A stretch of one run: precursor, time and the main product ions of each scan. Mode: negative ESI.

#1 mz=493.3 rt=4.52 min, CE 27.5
# mass/charge|Abund
373.3|46.17
374.4|10.91
448.3|2.45
449.3|6.21
457.3|13.53
458.4|2.94
461.4|1.83
475.2|100.00
476.3|28.69
492.9|2.58

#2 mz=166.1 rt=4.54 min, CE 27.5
# mass/charge|Abund
58.0|2.10
92.9|2.26
96.9|4.68
101.1|2.06
107.1|2.81
109.2|3.54
119.0|2.77
121.0|28.98
122.8|33.45
123.9|8.56
124.9|2.45
127.5|3.34
132.9|3.75
135.1|2.31
136.1|19.93
137.0|25.17
138.1|5.52
139.0|1.96
141.2|2.54
144.1|2.54
147.0|4.21
149.0|100.00
150.1|16.14
151.0|10.99
151.9|3.57
157.1|75.98
157.8|2.49
165.9|51.17

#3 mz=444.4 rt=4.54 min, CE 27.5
# mass/charge|Abund
128.1|28.74
146.1|50.44
147.1|2.49
181.0|10.77
182.1|2.76
187.0|2.50
194.9|2.10
224.9|18.31
270.0|2.61
271.1|17.43
272.4|3.02
282.1|2.15
301.2|2.47
314.2|45.70
315.2|43.46
320.0|2.86
340.9|2.26
362.9|2.68
375.2|2.38
382.1|10.88
385.1|5.96
386.1|4.05
399.2|7.01
400.3|93.51
401.3|35.28
425.3|12.82
426.3|100.00
427.4|29.20

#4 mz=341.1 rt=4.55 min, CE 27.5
# mass/charge|Abund
180.4|1.39
223.1|100.00
231.0|2.32
241.1|4.48
267.2|1.28
297.0|19.23
298.2|17.82
323.3|3.20
324.2|1.11

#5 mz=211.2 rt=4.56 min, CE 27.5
# mass/charge|Abund
154.0|100.00
155.1|1.34
167.0|43.99
193.1|1.43

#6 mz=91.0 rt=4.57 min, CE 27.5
# mass/charge|Abund
59.0|5.42
71.0|4.17
89.1|2.53
90.9|100.00

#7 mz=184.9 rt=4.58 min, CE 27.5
# mass/charge|Abund
61.3|2.36
68.9|6.84
71.1|9.36
82.8|3.29
86.9|4.28
89.0|33.18
97.1|7.22
99.2|9.21
111.0|7.69
112.8|8.97
113.7|2.94
115.0|53.08
123.0|4.34
127.3|2.56
130.8|2.20
138.3|2.01
140.0|10.41
141.1|100.00
143.0|4.01
152.2|2.63
153.1|5.91
153.9|3.41
155.1|10.57
157.0|2.28
165.4|3.04
166.3|21.35
167.1|82.96
185.1|51.90

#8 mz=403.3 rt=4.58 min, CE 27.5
# mass/charge|Abund
119.0|6.49
131.0|2.83
142.9|23.02
147.9|3.85
149.0|2.71
161.0|6.63
178.9|11.52
223.1|100.00
224.2|12.28
241.4|6.84
250.3|2.78
284.1|3.56
297.2|2.84
313.1|2.73
328.1|1.93
334.9|3.47
340.2|3.45
341.0|2.53
358.3|6.77
359.3|3.16
370.1|2.09
372.1|4.40
377.9|3.02
384.1|12.27
385.2|20.87
386.2|2.22
394.2|2.48
403.1|2.51

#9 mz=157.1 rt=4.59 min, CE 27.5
# mass/charge|Abund
113.0|1.56
139.0|1.14
157.1|100.00

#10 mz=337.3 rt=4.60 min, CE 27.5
# mass/charge|Abund
154.0|7.74
293.0|1.05
294.1|1.46
309.0|1.01
319.2|100.00
320.3|10.68

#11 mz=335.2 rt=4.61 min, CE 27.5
# mass/charge|Abund
101.0|6.45
187.0|9.83
205.0|1.09
221.2|1.44
228.6|1.23
249.3|2.41
257.1|8.06
272.2|8.51
273.2|8.98
275.2|26.25
280.8|1.14
287.3|1.89
289.2|3.47
290.3|3.79
291.2|8.62
292.1|3.14
294.9|100.00
295.9|3.95
299.3|1.91
302.0|1.20
306.2|2.43
307.4|2.03
308.2|1.28
309.1|1.26
312.2|2.47
316.2|9.11
317.1|19.19
318.4|1.43

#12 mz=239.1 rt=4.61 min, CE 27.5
# mass/charge|Abund
81.1|1.13
83.0|3.56
111.1|3.85
129.0|70.90
137.0|3.66
155.1|2.19
177.2|1.41
195.1|6.81
221.1|100.00
222.1|3.44
223.0|2.97

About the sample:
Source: Rattus norvegicus
Instrument: Thermo Q Exactive Orbitrap
Sample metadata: material: brain tissue; method: negative mode, reversed phase C18-PFP; chromatography: Reversed phase; ACE Excel 2 C18-PFP (100 x 2.1mm, 2um)
Study: Cocaine administration and withdrawal
Accession: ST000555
